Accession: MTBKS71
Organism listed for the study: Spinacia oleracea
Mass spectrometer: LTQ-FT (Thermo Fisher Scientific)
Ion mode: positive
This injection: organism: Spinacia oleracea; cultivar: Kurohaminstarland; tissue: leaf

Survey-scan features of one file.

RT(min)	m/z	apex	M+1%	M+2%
7.28	667.231	1.3e5	22	-
7.28	847.294	8.9e4	33	-
7.28	505.177	5.3e4	-	-
7.28	1189.411	4.8e4	50	18
7.28	1009.348	4.7e4	44	-
7.28	885.249	3.9e4	28	-
7.31	543.133	9.1e4	15	-
7.31	255.098	4.3e4	-	-
7.31	522.204	4.1e4	23	-
7.31	667.161	3.6e4	-	-
7.35	664.118	7.4e4	-	-
7.35	235.181	4.8e4	15	-
7.37	348.071	7.9e4	-	-
7.46	460.203	1.0e5	20	-
7.58	235.181	4.3e4	21	-
7.70	235.181	4.5e4	17	-
7.79	307.083	7.1e5	19	-
7.79	613.160	3.7e5	21	8
7.79	478.142	1.6e5	-	-
7.79	308.082	5.4e4	-	-
7.79	235.181	5.0e4	-	-
7.79	478.644	4.5e4	-	-
7.79	649.201	3.4e4	-	-
7.87	360.150	3.4e4	-	-
8.14	235.181	4.8e4	-	-
8.80	235.181	4.3e4	18	-
9.05	235.181	4.4e4	-	-
9.14	308.091	1.0e5	13	-
9.17	235.181	4.6e4	-	-
9.39	235.181	4.6e4	-	-
9.72	235.181	4.5e4	-	-
9.98	235.181	4.8e4	-	-
10.50	235.181	5.2e4	-	-
10.69	235.181	4.2e4	-	-
10.75	342.086	3.9e4	12	-
10.85	235.181	4.7e4	-	-
10.97	348.071	1.2e5	-	-
11.00	308.091	4.7e5	8	-
11.00	500.119	1.1e5	-	-
11.00	330.119	4.2e4	-	-
11.18	235.181	4.5e4	-	-
11.21	499.111	3.4e4	8	-
11.30	235.181	4.2e4	-	-
11.45	235.181	4.2e4	-	-
11.70	403.097	3.7e4	-	-
11.72	307.083	2.1e5	19	-
11.72	613.160	7.2e4	17	-
11.81	235.181	4.4e4	-	-
11.84	332.134	5.7e4	15	-
12.01	307.083	1.7e6	1	-
12.01	613.160	5.5e5	19	10
12.01	307.585	2.8e5	-	-
12.01	308.082	1.1e5	22	-
12.01	153.542	6.5e4	-	-
12.01	235.181	4.8e4	-	-
12.11	330.060	7.4e4	-	-
12.14	235.181	4.7e4	-	-
12.27	346.055	3.4e4	-	-
12.46	235.180	3.8e4	-	-
12.53	346.055	3.3e4	-	-
12.62	376.162	4.9e4	-	-
12.65	348.071	5.1e4	-	-
12.73	235.181	6.2e4	17	-
12.73	182.081	4.0e4	-	-
13.02	268.104	1.4e6	8	1
13.02	134.052	4.1e4	-	-
13.10	235.181	5.2e4	-	-
13.25	235.181	5.8e4	-	-
13.28	284.099	1.7e5	11	-
13.37	235.181	5.8e4	-	-
13.56	655.171	6.1e4	22	-
13.56	418.135	4.9e4	17	-
13.68	731.801	3.8e4	-	-
13.71	731.300	5.9e4	93	-
13.71	538.128	3.3e4	-	-
13.78	235.181	5.2e4	21	-
13.93	235.181	6.7e4	13	-
13.96	731.467	7.7e4	-	-
13.96	627.116	6.2e4	-	-
13.96	627.259	5.8e4	-	-
13.96	626.972	5.7e4	-	-
14.56	235.181	7.1e4	-	-
14.65	235.181	5.6e4	-	-
14.88	402.197	3.6e4	-	-
14.90	198.113	3.9e4	-	-
14.90	582.277	3.5e4	-	-
14.90	198.112	3.3e4	-	-
14.99	235.181	7.6e4	17	-
15.02	418.171	7.9e4	18	-
15.15	359.155	2.0e5	37	-
15.17	323.637	5.5e4	-	-
15.17	373.171	4.4e4	-	-
15.20	166.086	5.7e4	10	-
15.23	166.086	7.1e4	8	-
15.23	207.113	6.5e4	-	-
15.23	235.181	6.5e4	-	-
15.23	460.194	6.1e4	15	-
15.28	651.253	9.8e4	11	-
15.28	651.453	8.9e4	-	-
15.28	651.052	5.2e4	57	-
15.28	651.853	4.4e4	-	-
15.31	651.653	6.7e4	-	-
15.38	235.181	8.1e4	-	-
15.44	235.180	7.5e4	-	-
15.53	637.046	8.6e4	-	-
15.53	637.246	7.9e4	-	-
15.53	637.446	5.4e4	-	-
15.53	636.845	4.1e4	40	-
15.56	235.181	7.6e4	17	-
15.84	448.189	3.8e4	40	-
15.96	272.795	3.4e4	62	-
16.06	768.307	3.7e4	-	-
16.55	235.181	7.9e4	-	-
16.58	645.251	5.6e4	29	-
16.62	717.503	4.6e4	67	-
16.65	717.754	3.7e4	-	-
16.83	235.181	7.3e4	-	-
16.89	465.202	5.1e4	-	-
16.96	235.181	1.0e5	16	-
16.96	805.355	3.7e4	103	-
17.08	517.229	4.5e4	30	-
17.23	385.186	7.8e4	22	-
17.33	965.280	1.0e5	38	-
17.36	235.181	1.0e5	17	-
17.38	307.806	5.2e5	40	-
17.38	298.463	3.7e5	37	-
17.38	298.797	1.6e5	-	-
17.38	447.190	1.2e5	41	-
17.38	461.206	7.9e4	-	-
17.38	312.138	4.6e4	-	-
17.38	547.455	4.4e4	54	-
17.38	656.744	3.3e4	-	-
17.41	811.920	3.3e4	-	-
17.58	205.097	2.1e5	10	-
17.58	246.124	3.6e4	-	-
17.60	633.517	2.5e5	3	-
17.60	633.717	2.2e5	-	-
17.60	633.316	1.4e5	23	-
17.60	633.918	1.0e5	-	-
17.63	634.118	7.1e4	-	-
17.63	205.096	6.0e4	-	-
18.02	235.181	8.6e4	-	-
18.15	235.181	1.1e5	-	-
18.24	695.749	3.3e4	-	-
18.27	833.237	1.2e5	34	9
18.63	340.829	6.3e5	49	-
18.63	331.485	5.5e5	56	-
18.63	408.180	2.0e5	14	-
18.63	496.725	1.5e5	54	-
18.63	345.161	3.6e4	62	-
18.65	510.740	8.9e4	52	-
18.65	965.280	5.6e4	53	-
18.65	540.948	3.3e4	-	-
18.68	235.181	1.0e5	-	-
18.79	699.861	7.2e4	-	-
18.79	699.610	5.4e4	98	-
18.79	786.794	3.7e4	48	-
18.82	1048.389	2.1e6	177	-
18.82	524.526	1.7e5	-	-
18.82	524.359	1.5e5	65	-
18.82	1157.092	7.5e4	167	-
18.82	349.585	7.3e4	-	-
18.82	349.696	6.6e4	-	-
18.82	1049.229	4.6e4	-	-
18.82	524.191	4.6e4	-	-
18.82	524.540	4.1e4	-	-
18.82	524.373	4.0e4	73	-
18.82	349.474	3.9e4	-	-
18.82	691.034	3.7e4	-	-
18.82	524.859	3.7e4	-	-
18.82	614.255	3.7e4	-	-
18.82	614.269	3.6e4	-	-
18.82	691.049	3.3e4	-	-
18.82	1259.468	3.2e4	-	-
18.91	408.180	1.8e5	16	-
19.03	648.254	9.0e4	28	-
19.03	631.228	5.6e4	31	-
19.06	1029.381	6.2e4	143	-
19.15	1118.727	3.3e4	-	-
19.25	698.044	4.5e4	-	-
19.27	697.877	3.4e4	90	-
19.30	1043.057	9.5e5	172	-
19.30	235.181	1.3e5	19	-
19.30	521.692	7.2e4	65	-
19.30	521.859	6.7e4	-	-
19.30	614.267	3.4e4	-	-
19.33	1231.807	7.2e4	-	-
19.33	1232.142	6.3e4	-	-
19.33	1177.442	6.1e4	163	-
19.33	1231.140	4.0e4	-	-
19.33	594.697	3.7e4	-	-
19.36	565.250	1.0e5	25	-
19.36	965.281	3.3e4	-	-
19.42	1127.313	1.7e5	50	18
19.45	563.235	3.4e4	-	-
19.64	491.177	4.1e4	18	-
19.67	1118.727	3.4e4	73	-
19.70	469.192	1.0e5	17	-
19.70	1001.374	7.1e4	184	-
19.76	1019.381	1.3e5	175	-
19.76	660.002	7.7e4	-	-
19.76	659.835	5.6e4	104	-
19.76	792.002	3.7e4	-	-
19.76	791.801	3.2e4	-	-
19.79	357.119	4.5e4	-	-
19.83	963.361	8.9e4	165	-
19.86	789.210	2.2e6	33	8
19.86	982.367	8.7e5	155	-
19.86	235.181	1.3e5	-	-
19.86	1246.439	9.7e4	-	-
19.86	394.604	5.9e4	-	-
19.86	491.181	4.5e4	141	-
19.86	789.749	3.9e4	-	-
19.89	1473.050	1.3e5	133	-
19.89	982.323	5.7e4	166	-
19.89	235.179	5.5e4	-	-
19.89	614.253	5.2e4	-	-
19.89	552.829	4.2e4	-	-
19.89	1382.019	3.4e4	-	-
19.92	981.367	1.2e5	145	-
19.92	585.289	6.1e4	-	-
19.92	614.237	5.6e4	-	-
19.92	691.014	5.5e4	-	-
19.92	585.038	4.7e4	58	-
19.92	1487.556	4.7e4	-	-
19.92	552.813	4.5e4	-	-
19.92	613.272	3.8e4	-	-
19.92	1263.109	3.7e4	249	-
19.95	1000.374	1.7e6	173	-
19.95	500.519	1.1e5	-	-
19.95	500.184	7.2e4	89	-
19.95	394.878	6.3e4	-	-
19.95	425.249	5.3e4	-	-
19.95	921.352	5.2e4	-	-
19.95	1200.848	4.4e4	-	-
19.95	460.685	4.4e4	-	-
19.95	368.553	4.3e4	-	-
19.98	500.352	1.2e5	52	-
19.98	1201.251	6.1e4	-	-
19.98	333.691	4.8e4	-	-
19.98	1003.046	4.6e4	-	-
19.98	1006.051	4.3e4	137	-
19.98	1153.758	3.5e4	169	-
20.01	235.181	1.3e5	-	-
20.01	691.043	4.0e4	-	-
20.01	614.262	3.9e4	-	-
20.01	461.166	3.7e4	-	-
20.03	995.270	6.3e4	43	-
20.09	235.181	1.2e5	-	-
20.09	387.202	3.5e4	-	-
20.13	1141.328	3.2e5	54	20
20.16	777.100	1.0e5	-	-
20.16	777.201	1.0e5	-	-
20.16	647.835	9.1e4	-	-
20.16	706.729	8.4e4	-	-
20.19	647.751	1.3e5	-	-
20.19	777.300	1.0e5	-	-
20.19	706.456	8.7e4	-	-
20.19	647.668	7.3e4	69	-
20.19	647.584	7.2e4	81	-
20.19	706.820	7.0e4	-	-
20.19	598.079	6.6e4	-	-
20.19	863.333	6.5e4	-	-
20.19	776.900	6.3e4	91	-
20.19	863.666	3.8e4	-	-
20.19	598.002	3.8e4	-	-
20.19	863.109	3.5e4	123	-
20.22	706.638	1.2e5	-	-
20.22	777.000	1.0e5	-	-
20.22	706.547	8.8e4	-	-
20.22	863.222	5.2e4	86	-
20.22	777.499	3.8e4	-	-
20.22	648.086	3.4e4	24	-
20.22	706.911	3.4e4	28	-
20.26	1005.715	8.9e4	175	-
20.26	706.364	7.4e4	-	-
20.32	563.234	4.7e5	26	3
20.32	580.261	4.9e4	-	-
20.35	1009.286	6.0e4	55	-
20.44	235.181	1.2e5	-	-
20.53	649.431	9.3e4	-	-
20.53	906.635	4.9e4	63	-
20.53	595.478	4.8e4	-	-
20.53	906.384	4.6e4	84	-
20.57	649.521	1.0e5	-	-
20.57	892.715	7.7e4	-	-
20.57	1171.339	6.8e4	72	25
20.57	714.072	6.7e4	-	-
20.57	649.703	6.6e4	-	-
20.57	793.302	5.3e4	197	-
20.57	892.340	3.6e4	43	-
20.57	1019.957	3.5e4	-	-
20.60	714.473	1.5e5	-	-
20.60	793.525	1.2e5	72	-
20.60	714.173	1.1e5	51	-
20.60	649.339	9.5e4	-	-
20.60	793.413	8.7e4	147	-
20.60	892.841	7.6e4	-	-
20.60	892.590	7.3e4	-	-
20.60	649.886	4.8e4	-	-
20.60	714.774	4.7e4	30	-
20.60	649.248	3.9e4	-	-
20.60	893.090	3.6e4	-	-
20.63	714.373	1.8e5	-	-
20.63	714.273	1.4e5	-	-
20.63	649.613	1.0e5	-	-
20.63	714.574	1.0e5	-	-
20.63	892.465	6.4e4	94	-
20.63	697.294	4.4e4	-	-
20.63	1020.099	4.3e4	-	-
20.63	625.360	3.5e4	-	-
20.66	773.216	1.9e5	36	9
20.66	649.795	4.2e4	21	-
20.72	235.181	1.3e5	14	-
20.72	649.522	6.4e4	-	-
20.79	803.224	8.3e6	29	7
20.79	267.748	2.5e5	-	-
20.79	401.612	2.1e5	41	-
20.79	401.620	1.1e5	-	-
20.79	593.246	1.1e5	33	-
20.79	431.192	1.0e5	21	-
20.79	671.185	7.9e4	29	-
20.79	235.180	5.3e4	-	-
20.79	610.273	4.4e4	42	-
20.79	589.194	4.0e4	29	-
20.83	268.083	4.6e4	-	-
20.89	657.168	7.0e5	25	5
20.92	607.204	6.8e4	30	-
21.02	643.370	2.0e5	33	-
21.02	235.181	1.3e5	-	-
21.02	1047.336	4.2e4	-	-
21.02	982.189	3.8e4	-	-
21.02	1122.145	3.6e4	-	-
21.02	685.163	3.3e4	-	-
21.02	1122.070	3.2e4	-	-
21.06	569.322	1.1e5	-	-
21.06	1047.401	4.1e4	-	-
21.06	1047.269	3.9e4	-	-
21.09	1009.284	4.8e5	43	14
21.13	445.135	4.8e4	-	-
21.13	425.093	3.3e4	-	-
21.16	607.204	9.2e4	34	5
21.19	751.246	1.5e5	38	-
21.19	633.240	9.2e4	27	-
21.19	668.278	4.4e4	30	-
21.19	511.327	3.8e4	-	-
21.22	651.251	1.3e5	27	-
21.22	467.159	1.1e5	23	-
21.29	540.614	3.3e4	-	-
21.32	769.278	3.6e4	29	-
21.35	681.261	5.5e5	28	6
21.35	519.208	1.9e5	23	-
21.35	698.288	1.3e5	30	6
21.35	1297.574	3.4e4	65	-
21.46	935.248	2.2e5	41	12
21.49	1009.286	6.0e4	39	-
21.52	235.181	1.0e5	-	-
21.58	425.093	5.2e4	-	-
21.58	631.225	4.5e4	34	-
21.58	666.262	4.5e4	31	-
21.62	965.259	2.1e5	47	14
21.65	699.178	3.4e4	-	-
21.68	633.240	9.2e4	36	-
21.71	468.245	6.8e4	23	-
21.75	935.247	4.8e5	36	11
21.75	451.218	2.2e5	18	-
21.75	289.165	7.7e4	-	-
21.75	901.430	6.2e4	-	-
21.75	1201.385	3.9e4	-	-
21.78	649.235	5.0e4	27	-
21.88	840.258	3.2e4	40	-
21.97	965.256	2.0e6	40	11
21.97	235.181	1.3e5	18	-
21.97	482.627	1.1e5	32	-
22.01	969.431	1.8e5	72	-
22.01	969.180	1.6e5	99	-
22.01	837.248	1.2e5	40	10
22.01	968.930	6.3e4	-	-
22.04	671.182	2.3e6	29	6
22.04	335.591	8.6e4	21	-
22.04	223.732	4.2e4	-	-
22.07	235.181	1.5e5	16	-
22.07	958.680	1.2e5	58	-
22.07	958.429	1.1e5	93	-
22.07	958.178	5.3e4	-	-
22.07	1319.415	3.3e4	-	-
22.10	649.235	8.9e5	28	6
22.10	666.262	1.5e5	30	8
22.10	295.093	6.3e4	15	-
22.10	473.203	4.4e4	-	-
22.10	593.246	3.5e4	18	-
22.13	943.322	3.4e4	-	-
22.16	936.917	9.9e4	70	-
22.16	937.168	9.4e4	60	-
22.16	936.668	4.8e4	-	-
22.23	926.417	1.8e5	61	-
22.23	926.166	1.7e5	86	-
22.23	925.916	9.3e4	-	-
22.23	1118.727	5.0e4	-	-
22.29	949.262	2.9e5	38	13
